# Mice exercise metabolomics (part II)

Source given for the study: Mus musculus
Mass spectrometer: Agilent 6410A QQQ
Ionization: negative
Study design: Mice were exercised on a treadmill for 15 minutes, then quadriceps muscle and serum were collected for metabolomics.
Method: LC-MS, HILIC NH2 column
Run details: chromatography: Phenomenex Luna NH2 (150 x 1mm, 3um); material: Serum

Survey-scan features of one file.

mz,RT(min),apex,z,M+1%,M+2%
199.806,4.84,1.4e3,-,-,-
135.972,4.84,8.5e2,-,-,-
250.042,4.86,1.0e3,-,-,-
344.978,4.86,9.2e2,-,-,-
347.094,4.86,8.0e2,-,-,-
286.105,4.86,6.8e2,-,-,-
244.985,4.87,7.1e2,-,-,-
265.148,4.91,8.4e2,-,-,-
129.094,4.92,1.2e3,-,-,-
334.148,4.92,6.8e2,-,-,-
694.957,4.94,1.0e3,-,-,-
444.975,4.94,9.3e2,-,-,-
394.977,4.94,9.0e2,-,-,-
234.925,4.94,6.7e2,-,-,-
225.084,4.96,8.5e2,-,-,-
330.923,4.97,1.8e3,-,-,-
177.045,4.97,7.7e2,-,-,-
271.159,4.99,9.5e2,-,-,-
209.070,4.99,9.2e2,-,-,-
144.068,5.02,7.4e2,-,-,-
230.988,5.04,1.7e3,-,-,-
115.079,5.04,1.3e3,-,-,-
271.086,5.06,1.1e3,-,-,-
314.907,5.06,9.5e2,-,-,-
794.949,5.06,7.9e2,-,-,-
326.032,5.09,8.0e2,-,-,-
211.063,5.09,6.5e2,-,-,-
235.180,5.11,1.2e3,-,-,-
262.061,5.11,9.2e2,-,-,-
135.973,5.11,8.6e2,-,-,-
194.988,5.14,7.2e2,-,-,-
347.090,5.16,6.7e2,-,-,-
129.091,5.17,8.9e2,-,-,-
330.920,5.19,1.8e3,-,-,-
480.970,5.19,9.5e2,-,-,-
146.025,5.21,6.6e2,-,-,-
330.977,5.24,1.0e3,-,-,-
347.086,5.24,8.4e2,-,-,-
195.034,5.24,7.7e2,-,-,-
250.981,5.24,7.6e2,-,-,-
234.923,5.26,9.0e2,-,-,-
185.155,5.26,7.5e2,-,-,-
394.974,5.26,6.8e2,-,-,-
316.064,5.27,9.7e2,-,-,-
423.096,5.27,6.6e2,-,-,-
336.900,5.29,9.1e2,-,-,-
136.895,5.32,1.1e3,-,-,-
194.989,5.36,1.0e3,-,-,-
195.814,5.41,2.0e3,-,-,-
92.930,5.41,9.4e2,-,-,-
276.052,5.41,9.0e2,-,-,-
199.170,5.42,1.3e3,-,-,-
329.094,5.42,1.1e3,-,-,-
265.150,5.42,7.4e2,-,-,-
339.036,5.44,1.3e3,-,-,-
544.967,5.46,9.5e2,-,-,-
326.032,5.46,8.2e2,-,-,-
325.023,5.47,1.3e3,-,-,-
144.068,5.47,6.8e2,-,-,-
286.105,5.51,7.4e2,-,-,-
160.843,5.52,1.2e3,-,-,-
234.004,5.52,8.6e2,-,-,-
262.066,5.52,7.5e2,-,-,-
194.989,5.52,6.6e2,-,-,-
194.908,5.54,1.4e3,-,-,-
235.182,5.54,1.2e3,-,-,-
341.035,5.54,6.9e2,-,-,-
394.982,5.54,6.6e2,-,-,-
227.205,5.57,1.3e3,-,-,-
241.218,5.57,1.0e3,-,-,-
180.991,5.61,1.6e3,-,-,-
209.070,5.61,9.1e2,-,-,-
257.929,5.61,7.3e2,-,-,-
345.090,5.62,1.5e3,-,-,-
195.036,5.62,7.9e2,-,-,-
330.974,5.64,1.1e3,-,-,-
332.917,5.64,9.3e2,-,-,-
744.948,5.64,8.1e2,-,-,-
233.925,5.66,9.7e2,-,-,-
234.925,5.66,8.9e2,-,-,-
280.984,5.69,1.1e3,-,-,-
262.066,5.69,7.1e2,-,-,-
331.098,5.71,8.6e2,-,-,-
227.203,5.74,1.2e3,-,-,-
177.045,5.77,1.1e3,-,-,-
209.936,5.79,1.2e3,-,-,-
271.158,5.79,1.0e3,-,-,-
388.131,5.79,7.3e2,-,-,-
225.087,5.79,6.8e2,-,-,-
316.065,5.81,9.2e2,-,-,-
394.977,5.81,7.2e2,-,-,-
430.972,5.82,6.6e2,-,-,-
280.987,5.84,9.8e2,-,-,-
211.069,5.84,7.3e2,-,-,-
195.033,5.84,6.8e2,-,-,-
209.068,5.86,1.0e3,-,-,-
326.031,5.86,9.1e2,-,-,-
257.926,5.87,8.9e2,-,-,-
284.268,5.91,1.0e3,-,-,-
334.150,5.91,7.5e2,-,-,-
262.068,5.91,7.3e2,-,-,-
176.986,5.91,6.6e2,-,-,-
234.924,5.92,6.7e2,-,-,-
314.909,5.94,7.6e2,-,-,-
241.215,5.96,8.8e2,-,-,-
276.932,5.96,6.7e2,-,-,-
176.983,5.97,7.4e2,-,-,-
394.982,5.99,7.7e2,-,-,-
190.015,5.99,7.5e2,-,-,-
259.922,5.99,7.5e2,-,-,-
435.084,5.99,6.5e2,-,-,-
235.183,6.01,1.0e3,-,-,-
705.993,6.01,6.9e2,-,-,-
135.972,6.06,7.9e2,-,-,-
262.062,6.06,7.5e2,-,-,-
174.956,6.09,7.3e2,-,-,-
263.055,6.11,1.9e3,-,-,-
330.978,6.11,8.6e2,-,-,-
444.975,6.11,8.2e2,-,-,-
332.914,6.11,6.7e2,-,-,-
199.172,6.14,1.0e3,-,-,-
136.938,6.19,8.3e2,-,-,-
225.081,6.22,7.6e2,-,-,-
336.899,6.22,6.9e2,-,-,-
344.981,6.24,7.2e2,-,-,-
347.090,6.27,7.4e2,-,-,-
331.102,6.29,9.3e2,-,-,-
280.986,6.31,9.4e2,-,-,-
180.993,6.32,1.4e3,-,-,-
365.033,6.34,1.0e3,-,-,-
644.958,6.34,8.3e2,-,-,-
880.021,6.34,6.9e2,-,-,-
262.061,6.36,6.7e2,-,-,-
259.922,6.39,7.7e2,-,-,-
1031.981,6.39,6.6e2,-,-,-
284.266,6.42,8.7e2,-,-,-
314.907,6.42,8.1e2,-,-,-
211.063,6.42,7.6e2,-,-,-
311.910,6.44,7.3e2,-,-,-
194.988,6.44,7.2e2,-,-,-
430.971,6.44,6.9e2,-,-,-
271.161,6.47,7.3e2,-,-,-
288.910,6.49,1.3e3,-,-,-
126.905,6.49,1.3e3,-,-,-
544.965,6.49,8.1e2,-,-,-
241.217,6.52,9.4e2,-,-,-
423.090,6.52,6.7e2,-,-,-
794.949,6.54,8.2e2,-,-,-
332.920,6.54,7.2e2,-,-,-
316.062,6.56,9.2e2,-,-,-
262.061,6.56,8.1e2,-,-,-
176.982,6.56,6.6e2,-,-,-
263.057,6.57,1.7e3,-,-,-
280.985,6.57,1.3e3,-,-,-
177.043,6.57,1.2e3,-,-,-
197.811,6.59,2.0e3,-,-,-
271.157,6.59,1.1e3,-,-,-
336.898,6.59,7.7e2,-,-,-
262.064,6.59,7.6e2,-,-,-
276.052,6.61,1.0e3,-,-,-
312.909,6.62,1.8e3,-,-,-
257.924,6.62,7.8e2,-,-,-
144.070,6.62,6.7e2,-,-,-
194.987,6.67,7.5e2,-,-,-
244.990,6.69,7.2e2,-,-,-
325.021,6.71,1.3e3,-,-,-
331.106,6.71,7.8e2,-,-,-
115.080,6.72,1.5e3,-,-,-
199.171,6.72,1.2e3,-,-,-
225.086,6.72,8.1e2,-,-,-
263.058,6.74,1.7e3,-,-,-
235.183,6.74,1.2e3,-,-,-
332.917,6.76,9.0e2,-,-,-
394.973,6.77,8.7e2,-,-,-
331.920,6.77,8.0e2,-,-,-
286.104,6.77,7.8e2,-,-,-
380.978,6.79,7.9e2,-,-,-
365.031,6.79,7.1e2,-,-,-
380.975,6.81,9.2e2,-,-,-
288.068,6.82,7.7e2,-,-,-
444.974,6.84,8.2e2,-,-,-
144.066,6.84,7.3e2,-,-,-
705.988,6.86,9.5e2,-,-,-
329.098,6.86,8.6e2,-,-,-
233.002,6.87,6.9e2,-,-,-
250.041,6.91,9.9e2,-,-,-
136.937,6.92,8.8e2,-,-,-
234.924,6.92,7.3e2,-,-,-
388.818,6.92,6.9e2,-,-,-
129.093,6.94,1.3e3,-,-,-
233.926,6.94,8.7e2,-,-,-
330.977,6.94,8.6e2,-,-,-
211.066,6.94,8.5e2,-,-,-
262.060,6.96,8.5e2,-,-,-
336.899,6.96,8.3e2,-,-,-
124.009,6.97,1.0e3,-,-,-
271.159,6.97,9.4e2,-,-,-
265.148,6.97,7.4e2,-,-,-
314.905,6.97,6.9e2,-,-,-
430.976,6.99,7.7e2,-,-,-
